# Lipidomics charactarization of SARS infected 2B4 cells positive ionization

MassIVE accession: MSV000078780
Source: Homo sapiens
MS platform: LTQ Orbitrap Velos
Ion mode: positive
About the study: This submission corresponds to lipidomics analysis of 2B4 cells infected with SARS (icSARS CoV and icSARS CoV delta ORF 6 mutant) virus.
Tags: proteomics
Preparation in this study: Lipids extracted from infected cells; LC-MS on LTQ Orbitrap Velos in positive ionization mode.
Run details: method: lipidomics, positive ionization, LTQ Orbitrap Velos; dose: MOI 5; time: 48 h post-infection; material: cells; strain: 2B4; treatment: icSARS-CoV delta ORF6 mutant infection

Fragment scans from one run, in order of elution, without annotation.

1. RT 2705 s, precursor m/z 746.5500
184.0464  16; 603.6144  9; 604.6372  14; 605.5739  100

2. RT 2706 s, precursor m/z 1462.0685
464.2982  8; 502.5443  9; 577.6354  52; 603.5261  48; 680.6552  12; 692.6001  33; 694.6356  25; 701.6266  15; 702.6370  24; 703.8078  7; 706.6996  17; 716.6930  9; 718.6088  41; 730.6788  48; 732.6559  28; 744.6765  77; 756.7689  22; 757.4932  12; 758.7985  18; 759.6295  8; 760.9492  7; 768.7157  12; 770.8407  100; 771.7982  10; 786.8318  8; 787.8783  18; 884.7522  19; 885.7406  29; 886.6019  10; 901.7716  16; 939.9150  19; 941.2592  16; 942.5570  10; 943.8738  8; 944.8490  9; 954.9485  9

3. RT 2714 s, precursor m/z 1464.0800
578.7151  4; 603.6377  7; 678.5843  8; 692.6302  4; 703.6135  28; 704.6507  74; 705.3985  6; 706.5990  14; 718.6935  14; 719.6887  6; 720.7123  8; 730.7869  8; 732.5573  55; 734.7257  6; 744.6606  12; 745.6346  5; 746.7087  12; 747.6962  5; 758.7863  15; 760.6459  100; 761.7223  19; 774.6238  18; 786.7352  6; 887.7402  8; 890.8951  4; 913.6207  6; 943.7178  26; 944.6992  38; 1405.2184  22

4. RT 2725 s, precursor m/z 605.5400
135.0508  10; 149.0716  7; 151.0779  6; 163.1706  4; 165.1078  5; 247.2091  19; 248.2078  13; 249.1980  6; 265.2136  100; 266.2206  78; 267.2201  37; 321.2769  18; 322.2687  18; 323.2754  6; 341.2921  4; 530.5697  12; 531.5459  19; 549.4316  11

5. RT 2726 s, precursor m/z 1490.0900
604.5887  4; 704.0291  24; 704.7057  24; 706.6237  7; 716.6364  4; 718.7079  12; 719.6584  5; 720.7543  9; 730.7236  63; 731.8575  5; 732.7384  24; 734.6744  19; 744.5819  17; 745.5961  5; 746.5897  12; 747.8619  5; 748.6655  6; 756.6819  15; 758.6852  57; 760.6232  100; 770.7465  5; 771.7389  6; 772.7340  12; 774.7475  18; 783.9622  5; 786.7338  45; 787.7392  24; 856.8102  5; 910.7791  4; 913.7485  8; 969.7626  19; 970.7919  21; 1431.2448  8

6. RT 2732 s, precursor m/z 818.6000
184.0085  100; 550.3655  8; 633.6390  26; 677.5873  51; 758.5680  5; 759.5557  15

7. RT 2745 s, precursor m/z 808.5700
183.9988  81; 625.5585  19; 653.5684  9; 749.5257  100

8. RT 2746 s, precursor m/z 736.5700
184.0719  100; 185.0755  25; 186.0762  12

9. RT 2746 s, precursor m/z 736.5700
184.0302  100; 185.0257  34; 186.0094  14; 378.2849  7

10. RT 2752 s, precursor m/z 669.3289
277.2552  8; 295.2696  79; 339.9791  28; 613.5507  4; 652.2711  100

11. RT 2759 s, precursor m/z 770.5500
184.0055  13; 627.5950  8; 628.6335  17; 629.5402  100; 630.1959  4

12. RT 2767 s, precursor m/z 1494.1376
732.6391  6; 733.6637  12; 734.6487  89; 748.7637  15; 760.6488  100; 761.6326  17; 762.7043  5; 774.7424  15; 917.7461  4; 943.7948  8; 944.8293  6; 1435.2806  7

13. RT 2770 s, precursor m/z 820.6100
184.0326  100; 185.0076  11; 551.3605  7; 679.6212  23

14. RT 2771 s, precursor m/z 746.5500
184.0177  100; 185.0120  11; 603.5754  7; 604.6082  12; 605.5740  81; 703.4925  6

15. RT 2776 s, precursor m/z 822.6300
184.0006  100; 184.9865  7; 639.5695  4; 681.6074  15; 763.5455  11

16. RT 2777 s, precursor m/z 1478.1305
718.5957  92; 732.6414  12; 733.6248  5; 734.5710  25; 744.6378  21; 745.7512  4; 760.6086  100; 761.7150  5; 774.6597  12; 901.7294  5; 943.8097  9; 1419.1975  7

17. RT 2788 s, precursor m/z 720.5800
184.0165  100; 184.9927  18; 185.9991  7; 579.5426  14

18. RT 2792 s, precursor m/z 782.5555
183.9962  59; 599.5335  18; 627.5544  55; 641.5568  7; 723.5184  100

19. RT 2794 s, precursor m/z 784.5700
183.9871  100; 184.9697  5; 600.5042  6; 629.5457  10; 724.5185  36; 725.5120  19

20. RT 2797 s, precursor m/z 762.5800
184.0351  100; 185.0127  28; 186.0334  11

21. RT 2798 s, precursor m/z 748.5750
184.0271  100; 185.0222  6; 364.2463  57; 385.2631  21; 607.5781  5; 730.5742  9

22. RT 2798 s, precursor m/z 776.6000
184.0533  100; 185.0310  31; 186.0490  11; 385.2912  6; 387.2949  13; 390.2961  34; 392.3259  19; 591.7184  4; 758.6165  9

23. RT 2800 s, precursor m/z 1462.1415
718.6133  95; 732.6360  13; 744.6237  100; 758.6493  14; 901.7563  7; 927.6862  8; 1403.2471  7

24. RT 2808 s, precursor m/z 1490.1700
719.6807  7; 720.7108  4; 744.6504  86; 745.6457  87; 746.6414  100; 758.6602  15; 759.6563  12; 760.6602  16; 770.6382  5; 771.6915  7; 772.7289  8; 927.7048  9; 928.6903  6; 929.7086  8; 1431.2576  8

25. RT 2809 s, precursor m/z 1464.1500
718.5861  83; 719.5941  78; 720.5903  45; 732.7036  15; 733.6292  11; 734.6063  7; 744.6132  48; 745.6395  80; 746.6147  100; 758.7175  9; 759.6496  14; 760.6961  18; 901.7603  5; 902.7452  4; 903.6470  4; 928.7079  5; 929.6808  5; 1405.0483  11

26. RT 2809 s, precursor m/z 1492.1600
718.5890  82; 732.6649  21; 744.6026  32; 745.6539  16; 746.6329  38; 747.6391  32; 748.6384  31; 758.6878  6; 760.6558  18; 762.6581  6; 774.6058  100; 788.6455  14; 901.7269  6; 929.7377  4; 957.8641  5; 1433.1938  8

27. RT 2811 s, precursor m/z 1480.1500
706.6418  7; 718.6285  54; 719.6299  86; 720.6595  60; 732.6886  9; 733.6965  8; 734.6442  33; 735.6572  21; 736.6248  10; 744.6232  11; 745.6761  17; 746.6321  30; 748.7363  6; 759.9001  6; 760.6634  65; 761.6404  100; 762.6296  53; 774.7468  17; 775.7286  16; 776.7532  8; 902.7786  5; 944.7531  8; 945.7101  9; 1421.1359  17

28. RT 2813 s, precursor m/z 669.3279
277.2421  9; 295.2566  76; 339.9765  23; 613.5128  14; 652.2601  100

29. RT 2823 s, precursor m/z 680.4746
183.9783  5; 184.9460  6; 535.5530  17; 557.5500  14; 568.5175  7; 623.4475  20; 624.4879  100; 662.5530  14; 663.5727  33

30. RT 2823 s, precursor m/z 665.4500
440.2028  16; 441.2054  13; 495.2618  16; 496.2646  75; 497.2679  100; 552.3275  29; 553.3303  62; 609.3923  15

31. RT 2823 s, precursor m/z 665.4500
552.3895  6; 553.3923  13; 608.5030  24; 609.4163  100; 610.1650  4

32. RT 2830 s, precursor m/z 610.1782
91.0567  6; 149.0437  20; 167.0542  6; 221.0827  35; 239.0931  18; 268.9765  4; 281.0492  17; 285.0076  55; 299.0596  25; 344.9736  9; 355.0671  100; 400.9817  13; 415.0331  7; 418.9924  10; 497.2684  9

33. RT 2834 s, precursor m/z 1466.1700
706.5856  6; 718.5977  33; 719.5939  51; 720.6234  69; 721.5827  16; 722.6497  6; 732.6172  7; 733.6566  11; 734.6812  14; 744.7081  4; 745.7596  12; 746.6580  100; 747.6385  81; 748.6522  62; 760.6423  19; 761.6812  12; 762.6992  8; 902.6447  4; 903.7756  9; 929.6970  5; 930.7095  6; 931.7821  5; 1407.0874  10

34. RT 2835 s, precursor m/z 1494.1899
718.6049  4; 719.6533  8; 720.6935  17; 733.8256  4; 734.6068  22; 745.7366  10; 746.6741  70; 747.6548  100; 748.6512  74; 749.6548  9; 760.6520  30; 761.7238  17; 762.7399  13; 774.7458  14; 775.7460  11; 776.7465  5; 930.6591  14; 931.7004  7; 1435.2405  9

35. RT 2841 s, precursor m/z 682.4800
261.2440  5; 264.2089  61; 490.7468  9; 502.5515  100; 504.4053  15; 520.5835  27; 536.5844  19; 558.6005  15; 636.6095  7; 664.7737  14; 665.5432  15; 673.7807  14

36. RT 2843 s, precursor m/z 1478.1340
718.6244  92; 732.6149  24; 734.6323  17; 744.6671  15; 746.6412  24; 758.6893  6; 760.6180  100; 774.7247  15; 901.6975  4; 943.6882  9; 1419.2334  8

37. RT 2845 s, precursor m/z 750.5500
119.0848  7; 184.0719  100; 185.0756  38; 186.0763  34; 187.0795  7; 359.2526  5; 361.2706  7; 364.2579  10; 387.2861  31

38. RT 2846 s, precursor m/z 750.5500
184.0187  42; 185.0190  18; 186.0123  12; 359.2407  12; 361.2714  15; 364.2446  100; 365.2449  4; 387.2955  43; 390.2602  64; 392.2886  45; 609.5014  11; 732.5612  32

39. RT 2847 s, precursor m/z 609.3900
384.1409  5; 385.1429  4; 439.1998  4; 440.2031  24; 441.2055  31; 495.2582  5; 496.2644  50; 497.2677  100; 553.3303  14

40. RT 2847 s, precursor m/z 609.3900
355.0778  75; 371.0980  4; 496.3212  4; 497.2906  8; 552.3995  24; 553.3539  100; 554.0840  5
